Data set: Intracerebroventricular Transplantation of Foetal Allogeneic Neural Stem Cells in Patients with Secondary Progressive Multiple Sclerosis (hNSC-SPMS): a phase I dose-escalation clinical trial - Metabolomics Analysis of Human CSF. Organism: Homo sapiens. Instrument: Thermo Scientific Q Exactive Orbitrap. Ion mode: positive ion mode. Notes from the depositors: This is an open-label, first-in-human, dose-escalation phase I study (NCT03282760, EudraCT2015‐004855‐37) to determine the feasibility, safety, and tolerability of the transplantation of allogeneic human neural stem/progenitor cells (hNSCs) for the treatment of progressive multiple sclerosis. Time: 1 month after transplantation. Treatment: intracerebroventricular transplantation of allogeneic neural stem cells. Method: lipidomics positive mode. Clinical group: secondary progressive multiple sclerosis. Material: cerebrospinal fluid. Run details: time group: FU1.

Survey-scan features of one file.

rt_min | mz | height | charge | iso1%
1.18 | 413.0612 | 1.0e5 | - | -
1.18 | 419.0650 | 8.2e4 | - | -
1.18 | 558.1710 | 5.4e4 | - | -
1.18 | 597.2003 | 4.6e4 | - | -
1.20 | 230.9807 | 2.8e5 | - | -
1.20 | 286.0991 | 2.8e5 | - | -
1.20 | 329.1263 | 2.8e5 | 1 | 18
1.20 | 265.0893 | 2.7e5 | - | -
1.20 | 303.0548 | 2.7e5 | - | -
1.20 | 153.0033 | 2.5e5 | - | -
1.20 | 208.0309 | 2.5e5 | - | -
1.20 | 266.9980 | 2.5e5 | - | -
1.20 | 230.9981 | 2.5e5 | - | -
1.20 | 415.0871 | 2.5e5 | - | -
1.20 | 194.0299 | 2.5e5 | - | -
1.20 | 253.0162 | 2.5e5 | - | -
1.20 | 266.0868 | 2.4e5 | - | -
1.20 | 192.0912 | 2.4e5 | - | -
1.20 | 267.0343 | 2.3e5 | - | -
1.20 | 192.9794 | 2.2e5 | - | -
1.20 | 251.0031 | 2.1e5 | - | -
1.20 | 213.0784 | 2.1e5 | - | -
1.20 | 253.9965 | 2.0e5 | - | -
1.20 | 487.0787 | 2.0e5 | - | -
1.20 | 170.0341 | 1.9e5 | - | -
1.20 | 153.0209 | 1.9e5 | - | -
1.20 | 177.1254 | 1.8e5 | - | -
1.20 | 287.0966 | 1.8e5 | - | -
1.20 | 417.1236 | 1.7e5 | - | -
1.20 | 288.0784 | 1.7e5 | - | -
1.20 | 133.0132 | 1.7e5 | - | -
1.20 | 171.0315 | 1.5e5 | - | -
1.20 | 254.0140 | 1.4e5 | - | -
1.20 | 289.0759 | 1.4e5 | - | -
1.20 | 268.0885 | 1.3e5 | - | -
1.20 | 308.0254 | 1.3e5 | - | -
1.20 | 449.0503 | 1.1e5 | - | -
1.20 | 290.0581 | 1.1e5 | - | -
1.20 | 433.0625 | 1.1e5 | - | -
1.20 | 558.1346 | 9.7e4 | - | -
1.20 | 134.6394 | 9.6e4 | - | -
1.20 | 208.0398 | 9.0e4 | - | -
1.20 | 345.1019 | 8.8e4 | - | -
1.20 | 438.6138 | 8.7e4 | - | -
1.20 | 291.0381 | 8.3e4 | - | -
1.20 | 147.0657 | 8.2e4 | - | -
1.20 | 247.0118 | 8.2e4 | - | -
1.20 | 125.1001 | 7.7e4 | - | -
1.20 | 515.0656 | 7.4e4 | - | -
1.20 | 178.4753 | 7.0e4 | - | -
1.20 | 344.0880 | 6.1e4 | - | -
1.20 | 273.0447 | 6.0e4 | - | -
1.20 | 333.0849 | 4.9e4 | - | -
1.20 | 268.0664 | 4.9e4 | - | -
1.20 | 308.1164 | 4.7e4 | - | -
1.20 | 313.1434 | 4.7e4 | - | -
1.20 | 291.1951 | 4.3e4 | - | -
1.20 | 128.1071 | 4.3e4 | - | -
1.20 | 177.0798 | 3.8e4 | - | -
1.20 | 388.9015 | 3.6e4 | - | -
1.20 | 540.1477 | 3.3e4 | - | -
1.20 | 255.1251 | 3.2e4 | - | -
1.22 | 373.0808 | 2.4e5 | 1 | 32
1.22 | 140.0018 | 2.3e5 | - | -
1.22 | 270.0679 | 1.6e5 | - | -
1.22 | 193.0502 | 1.6e5 | - | -
1.22 | 455.2533 | 1.1e5 | - | -
1.22 | 271.0653 | 1.1e5 | - | -
1.22 | 272.0476 | 1.0e5 | - | -
1.22 | 382.0438 | 9.1e4 | - | -
1.22 | 291.0558 | 8.7e4 | - | -
1.22 | 235.1178 | 8.5e4 | - | -
1.22 | 237.0791 | 6.8e4 | - | -
1.22 | 286.0089 | 6.5e4 | - | -
1.22 | 234.0068 | 6.2e4 | - | -
1.22 | 269.9775 | 5.9e4 | - | -
1.22 | 176.9847 | 5.6e4 | - | -
1.22 | 295.1756 | 5.1e4 | - | -
1.22 | 521.1361 | 4.4e4 | - | -
1.22 | 150.7312 | 4.3e4 | - | -
1.22 | 265.0180 | 4.1e4 | - | -
1.22 | 593.1573 | 4.0e4 | - | -
1.22 | 260.0804 | 3.7e4 | - | -
1.22 | 239.1490 | 3.2e4 | - | -
1.22 | 279.2318 | 3.2e4 | - | -
1.24 | 435.0548 | 2.6e5 | 1 | 33
1.24 | 411.2502 | 1.3e5 | - | -
1.24 | 341.0178 | 1.2e5 | - | -
1.24 | 397.2926 | 1.2e5 | - | -
1.24 | 397.2006 | 8.4e4 | - | -
1.24 | 489.0576 | 6.9e4 | - | -
1.24 | 596.2022 | 6.4e4 | - | -
1.24 | 374.2981 | 6.3e4 | - | -
1.24 | 327.1469 | 4.3e4 | - | -
1.24 | 200.0230 | 3.7e4 | - | -
1.24 | 187.1440 | 3.5e4 | - | -
1.24 | 139.1229 | 3.0e4 | - | -
1.26 | 390.3207 | 1.4e5 | - | -
1.26 | 431.3476 | 9.8e4 | - | -
1.26 | 461.2891 | 4.8e4 | - | -
1.28 | 186.0793 | 2.2e5 | - | -
1.31 | 595.2022 | 1.2e5 | - | -
1.31 | 245.1411 | 8.7e4 | - | -
1.31 | 349.0005 | 4.7e4 | - | -
1.31 | 198.9890 | 3.3e4 | - | -
1.31 | 168.1130 | 2.6e4 | - | -
1.31 | 433.0033 | 2.5e4 | - | -
1.31 | 183.0978 | 2.3e4 | - | -
1.33 | 389.0154 | 4.7e4 | - | -
1.33 | 670.2176 | 4.4e4 | - | -
1.33 | 249.1846 | 4.1e4 | - | -
1.33 | 179.0763 | 3.6e4 | - | -
1.33 | 328.3210 | 3.5e4 | - | -
1.33 | 284.9722 | 2.9e4 | - | -
1.35 | 335.1251 | 4.9e4 | - | -
1.35 | 322.9897 | 4.4e4 | - | -
1.35 | 404.9927 | 4.3e4 | - | -
1.35 | 140.9856 | 3.0e4 | - | -
1.35 | 146.1539 | 2.8e4 | - | -
1.35 | 225.1596 | 2.7e4 | - | -
1.35 | 363.9549 | 2.1e4 | - | -
1.37 | 486.0946 | 1.0e5 | - | -
1.37 | 605.3218 | 5.3e4 | - | -
1.37 | 265.1678 | 3.1e4 | - | -
1.37 | 262.1496 | 2.8e4 | - | -
1.37 | 175.0641 | 2.0e4 | - | -
1.39 | 496.3394 | 1.0e5 | - | -
1.39 | 251.1638 | 6.6e4 | - | -
1.39 | 314.3413 | 5.3e4 | - | -
1.39 | 301.1406 | 5.2e4 | - | -
1.39 | 199.0389 | 3.9e4 | - | -
1.39 | 248.0048 | 3.7e4 | - | -
1.39 | 286.9964 | 2.4e4 | - | -
1.39 | 327.0947 | 2.1e4 | - | -
1.39 | 201.0971 | 2.1e4 | - | -
1.41 | 211.1439 | 2.9e4 | - | -
1.41 | 160.0454 | 2.9e4 | - | -
1.43 | 539.1280 | 1.2e5 | 1 | 49
1.43 | 171.1491 | 5.2e4 | - | -
1.43 | 479.3194 | 5.0e4 | - | -
1.43 | 342.0713 | 4.3e4 | - | -
1.43 | 467.2618 | 3.3e4 | - | -
1.45 | 561.1102 | 2.4e5 | 1 | 42
1.45 | 521.1179 | 2.2e5 | 1 | 43
1.45 | 556.1541 | 2.0e5 | - | -
1.45 | 577.0839 | 1.2e5 | - | -
1.45 | 526.3161 | 6.9e4 | - | -
1.45 | 241.0359 | 6.2e4 | - | -
1.45 | 218.0700 | 5.6e4 | - | -
1.45 | 367.0702 | 5.2e4 | - | -
1.45 | 218.1064 | 3.4e4 | - | -
1.45 | 154.0974 | 3.1e4 | - | -
1.45 | 200.0957 | 2.4e4 | - | -
1.48 | 209.1169 | 2.3e5 | - | -
1.48 | 447.0990 | 1.9e5 | 1 | 37
1.48 | 487.0928 | 1.7e5 | 1 | 34
1.48 | 597.1805 | 1.5e5 | 1 | 50
1.48 | 465.1098 | 7.7e4 | - | -
1.48 | 503.0654 | 6.4e4 | - | -
1.48 | 290.2687 | 4.4e4 | - | -
1.48 | 392.2871 | 4.3e4 | - | -
1.48 | 203.0876 | 3.6e4 | - | -
1.48 | 418.2220 | 3.4e4 | - | -
1.48 | 338.3413 | 2.7e4 | - | -
1.50 | 285.2422 | 2.6e5 | - | -
1.50 | 618.1007 | 2.3e5 | 1 | 43
1.50 | 385.2431 | 1.6e5 | - | -
1.50 | 283.2627 | 3.7e4 | - | -
1.50 | 437.2728 | 3.7e4 | - | -
1.50 | 399.1774 | 3.5e4 | - | -
1.50 | 437.1673 | 2.8e4 | - | -
1.52 | 397.2927 | 1.0e5 | - | -
1.52 | 284.2948 | 3.7e4 | - | -
1.54 | 185.0822 | 1.7e5 | - | -
1.54 | 633.1514 | 1.2e5 | - | -
1.54 | 248.9869 | 9.4e4 | - | -
1.54 | 269.2471 | 5.2e4 | - | -
1.54 | 205.0858 | 4.4e4 | - | -
1.56 | 359.0623 | 2.8e5 | - | -
1.56 | 265.0895 | 2.7e5 | - | -
1.56 | 192.9795 | 2.5e5 | - | -
1.56 | 125.1003 | 2.0e5 | - | -
1.56 | 308.0257 | 1.9e5 | - | -
1.56 | 271.0654 | 1.8e5 | - | -
1.56 | 558.1342 | 1.5e5 | - | -
1.56 | 208.0399 | 1.4e5 | - | -
1.56 | 490.1461 | 1.4e5 | - | -
1.56 | 269.9777 | 1.3e5 | - | -
1.56 | 286.0088 | 1.3e5 | - | -
1.56 | 266.0270 | 9.9e4 | - | -
1.56 | 178.4751 | 9.5e4 | - | -
1.56 | 291.0559 | 9.0e4 | - | -
1.56 | 247.0119 | 8.7e4 | - | -
1.56 | 176.9848 | 8.4e4 | - | -
1.56 | 329.0353 | 7.8e4 | - | -
1.56 | 267.9976 | 7.3e4 | - | -
1.56 | 632.1910 | 6.6e4 | - | -
1.56 | 255.2316 | 4.8e4 | - | -
1.58 | 287.0966 | 2.7e5 | - | -
1.58 | 288.0787 | 2.6e5 | - | -
1.58 | 177.1253 | 2.6e5 | - | -
1.58 | 253.0162 | 2.5e5 | - | -
1.58 | 243.0709 | 2.2e5 | - | -
1.58 | 235.1178 | 2.1e5 | - | -
1.58 | 253.9963 | 1.9e5 | - | -
1.58 | 289.0759 | 1.8e5 | - | -
1.58 | 254.0139 | 1.6e5 | - | -
1.58 | 134.6393 | 1.5e5 | - | -
1.58 | 265.0188 | 1.4e5 | - | -
1.58 | 704.2116 | 1.4e5 | - | -
1.58 | 418.1253 | 1.3e5 | - | -
1.58 | 268.0886 | 1.3e5 | - | -
1.58 | 438.6129 | 1.3e5 | - | -
1.58 | 295.1754 | 1.2e5 | - | -
1.58 | 234.0067 | 1.1e5 | - | -
1.58 | 194.0704 | 1.0e5 | - | -
1.58 | 268.0343 | 9.8e4 | - | -
1.58 | 377.2150 | 9.4e4 | - | -
1.58 | 206.0438 | 9.4e4 | - | -
1.58 | 291.0380 | 9.0e4 | - | -
1.58 | 255.1252 | 7.2e4 | - | -
1.58 | 290.0579 | 7.0e4 | - | -
1.58 | 150.7312 | 6.9e4 | - | -
1.58 | 327.1469 | 6.0e4 | - | -
1.58 | 352.3204 | 4.3e4 | - | -
1.58 | 177.0797 | 4.1e4 | - | -
1.60 | 331.1055 | 2.9e5 | 1 | 16
1.60 | 286.0992 | 2.7e5 | - | -
1.60 | 193.0502 | 2.2e5 | - | -
1.60 | 270.0682 | 1.5e5 | - | -
1.60 | 487.0792 | 1.3e5 | - | -
1.60 | 345.0673 | 1.0e5 | - | -
1.60 | 255.1076 | 9.7e4 | - | -
1.60 | 273.0450 | 9.3e4 | - | -
1.60 | 345.1020 | 8.6e4 | - | -
1.60 | 339.0385 | 6.3e4 | - | -
1.60 | 202.1286 | 5.1e4 | - | -
1.60 | 330.1267 | 4.8e4 | - | -
1.62 | 357.2998 | 2.7e5 | - | -
1.62 | 357.0499 | 2.4e5 | 1 | 25
1.62 | 339.2890 | 1.1e5 | - | -
1.62 | 433.0632 | 1.0e5 | - | -
1.62 | 344.9761 | 9.2e4 | - | -
1.62 | 471.0602 | 9.1e4 | - | -
1.62 | 272.0477 | 6.2e4 | - | -
1.62 | 419.0851 | 5.3e4 | - | -
1.62 | 225.1596 | 5.0e4 | - | -
1.62 | 210.1203 | 4.5e4 | - | -
1.62 | 203.0876 | 3.9e4 | - | -
1.64 | 449.0788 | 2.7e5 | 1 | 43
1.64 | 373.2944 | 2.6e5 | 1 | 23
1.64 | 361.0073 | 2.2e5 | 1 | 34
1.64 | 382.0438 | 1.7e5 | - | -
1.64 | 161.0658 | 1.7e5 | - | -
1.64 | 401.0753 | 1.5e5 | - | -
1.64 | 431.3478 | 1.4e5 | - | -
1.64 | 435.0544 | 1.4e5 | - | -
1.64 | 239.0758 | 1.2e5 | - | -
1.64 | 411.2504 | 1.0e5 | - | -
1.64 | 326.9654 | 1.0e5 | - | -
1.64 | 143.0551 | 8.2e4 | - | -
1.64 | 448.1848 | 7.8e4 | - | -
1.64 | 383.0451 | 7.8e4 | - | -
1.64 | 485.2725 | 4.1e4 | - | -
1.66 | 589.3271 | 2.3e5 | - | -
1.66 | 390.3209 | 1.8e5 | - | -
1.66 | 531.2735 | 1.7e5 | - | -
1.66 | 265.2523 | 1.1e5 | - | -
1.66 | 241.0358 | 4.4e4 | - | -
1.68 | 403.2326 | 7.4e4 | - | -
1.68 | 479.3197 | 5.9e4 | - | -
1.68 | 171.1490 | 5.8e4 | - | -
1.68 | 264.1719 | 5.4e4 | - | -
1.68 | 186.9953 | 3.8e4 | - | -
1.70 | 342.0715 | 3.5e4 | - | -
1.72 | 635.1285 | 2.2e5 | 1 | 53
1.72 | 387.3100 | 2.1e5 | - | -
1.72 | 563.0898 | 1.4e5 | - | -
1.72 | 583.1541 | 1.2e5 | - | -
1.72 | 337.0749 | 9.6e4 | - | -
1.72 | 167.1542 | 5.0e4 | - | -
1.72 | 597.1356 | 4.8e4 | - | -
1.72 | 209.0808 | 4.6e4 | - | -
1.72 | 614.1450 | 4.6e4 | - | -
1.72 | 184.0454 | 4.0e4 | - | -
1.72 | 180.9783 | 3.5e4 | - | -
1.72 | 139.9878 | 2.9e4 | - | -
1.74 | 447.0997 | 1.9e5 | - | -
1.74 | 595.1366 | 1.4e5 | - | -
1.74 | 651.1020 | 1.3e5 | - | -
1.74 | 542.1029 | 1.0e5 | - | -
1.74 | 669.2207 | 9.7e4 | - | -
1.74 | 344.9846 | 5.8e4 | - | -
1.74 | 297.2785 | 5.3e4 | - | -
1.74 | 299.2575 | 5.0e4 | - | -
1.74 | 483.2710 | 3.6e4 | - | -
1.74 | 452.3941 | 3.5e4 | - | -
1.76 | 341.3054 | 5.7e4 | - | -
1.76 | 228.1594 | 4.2e4 | - | -
1.76 | 367.0701 | 3.9e4 | - | -
1.78 | 496.3401 | 1.4e5 | - | -
1.78 | 522.1185 | 1.1e5 | - | -
1.78 | 282.2791 | 3.6e4 | - | -
1.80 | 413.2749 | 2.6e5 | - | -
1.80 | 521.1176 | 1.9e5 | - | -
1.80 | 354.2846 | 1.1e5 | - | -
1.80 | 314.3415 | 8.5e4 | - | -
1.80 | 198.2044 | 4.5e4 | - | -
1.82 | 207.0267 | 1.8e5 | - | -
1.82 | 339.0389 | 1.3e5 | - | -
1.82 | 149.0624 | 7.1e4 | - | -
1.82 | 203.0764 | 6.9e4 | - | -
1.82 | 173.1283 | 6.1e4 | - | -
1.82 | 283.2630 | 4.9e4 | - | -
1.84 | 522.3552 | 2.0e5 | - | -
1.84 | 286.0090 | 1.1e5 | - | -
1.84 | 248.9873 | 7.8e4 | - | -
1.84 | 279.1477 | 7.7e4 | - | -
1.84 | 705.2118 | 7.6e4 | - | -
1.84 | 185.0857 | 7.3e4 | - | -
1.84 | 228.0262 | 6.8e4 | - | -
1.84 | 195.0875 | 4.5e4 | - | -
1.86 | 422.1335 | 2.1e5 | - | -
1.86 | 286.9887 | 5.3e4 | - | -
1.86 | 146.1538 | 5.2e4 | - | -
1.86 | 269.2110 | 4.8e4 | - | -
1.89 | 385.2431 | 1.9e5 | - | -
1.89 | 632.1526 | 1.8e5 | - | -
1.89 | 303.2526 | 1.5e5 | - | -
1.91 | 133.0134 | 2.8e5 | - | -
1.91 | 303.0551 | 2.7e5 | - | -
1.91 | 265.0890 | 2.7e5 | - | -
1.91 | 287.0968 | 2.5e5 | - | -
1.91 | 308.0257 | 2.5e5 | - | -
1.91 | 230.9805 | 2.4e5 | - | -
1.91 | 177.1252 | 2.3e5 | - | -
1.91 | 433.0836 | 2.1e5 | - | -
1.91 | 192.9798 | 2.1e5 | - | -
1.91 | 252.0348 | 2.1e5 | - | -
1.91 | 360.1199 | 2.0e5 | - | -
1.91 | 252.1481 | 1.9e5 | - | -
1.91 | 194.0298 | 1.8e5 | - | -
1.91 | 153.0208 | 1.8e5 | - | -
1.91 | 235.1178 | 1.6e5 | - | -
1.91 | 134.6392 | 1.6e5 | - | -
1.91 | 253.0166 | 1.5e5 | - | -
1.91 | 268.0891 | 1.4e5 | - | -
1.91 | 267.9980 | 1.4e5 | - | -
1.91 | 208.0398 | 1.3e5 | - | -
1.91 | 171.0314 | 1.3e5 | - | -
1.91 | 290.0579 | 1.3e5 | - | -
1.91 | 159.0327 | 1.3e5 | - | -
1.91 | 295.1753 | 1.2e5 | - | -
1.91 | 344.0872 | 1.1e5 | - | -
1.91 | 438.6130 | 1.1e5 | - | -
1.91 | 361.1160 | 9.2e4 | - | -
1.91 | 272.0474 | 9.2e4 | - | -
1.91 | 187.1440 | 3.8e4 | - | -
1.93 | 171.0138 | 2.8e5 | - | -
1.93 | 286.0994 | 2.6e5 | - | -
1.93 | 213.0784 | 2.4e5 | - | -
1.93 | 152.0236 | 2.1e5 | - | -
1.93 | 230.9980 | 1.9e5 | - | -
1.93 | 266.0868 | 1.8e5 | - | -
1.93 | 535.2000 | 1.7e5 | - | -
1.93 | 170.0341 | 1.6e5 | - | -
1.93 | 147.0624 | 1.6e5 | - | -
1.93 | 239.0760 | 1.5e5 | - | -
1.93 | 345.0674 | 1.5e5 | - | -
1.93 | 253.9965 | 1.3e5 | - | -
1.93 | 327.0567 | 1.3e5 | - | -
1.93 | 265.0188 | 1.2e5 | - | -
1.93 | 289.0761 | 1.2e5 | - | -
1.93 | 163.0604 | 1.1e5 | - | -
1.93 | 269.9775 | 1.1e5 | - | -
1.93 | 324.9859 | 1.1e5 | - | -
1.93 | 176.9847 | 1.1e5 | - | -
1.93 | 178.4752 | 9.9e4 | - | -
1.93 | 291.0559 | 9.8e4 | - | -
1.93 | 194.0474 | 9.6e4 | - | -
1.93 | 482.4046 | 8.5e4 | - | -
1.93 | 247.0118 | 7.4e4 | - | -
1.93 | 194.0706 | 7.1e4 | - | -
1.95 | 709.1475 | 2.5e5 | 1 | 55
1.95 | 238.0780 | 2.2e5 | - | -
1.95 | 725.1213 | 1.5e5 | - | -
1.95 | 522.2043 | 1.4e5 | - | -
1.95 | 375.0769 | 1.1e5 | - | -
1.95 | 255.1077 | 9.7e4 | - | -
1.95 | 327.1471 | 7.3e4 | - | -
1.97 | 745.2179 | 2.4e5 | 1 | 75
1.97 | 357.3001 | 9.4e4 | - | -
1.97 | 228.1957 | 8.3e4 | - | -
1.97 | 438.3784 | 7.8e4 | - | -
1.97 | 148.0651 | 7.2e4 | - | -
1.97 | 450.0960 | 5.8e4 | - | -
1.99 | 487.1469 | 2.9e5 | - | -
1.99 | 401.0755 | 2.7e5 | - | -
1.99 | 326.9646 | 2.6e5 | - | -
1.99 | 357.0496 | 2.4e5 | 1 | 25
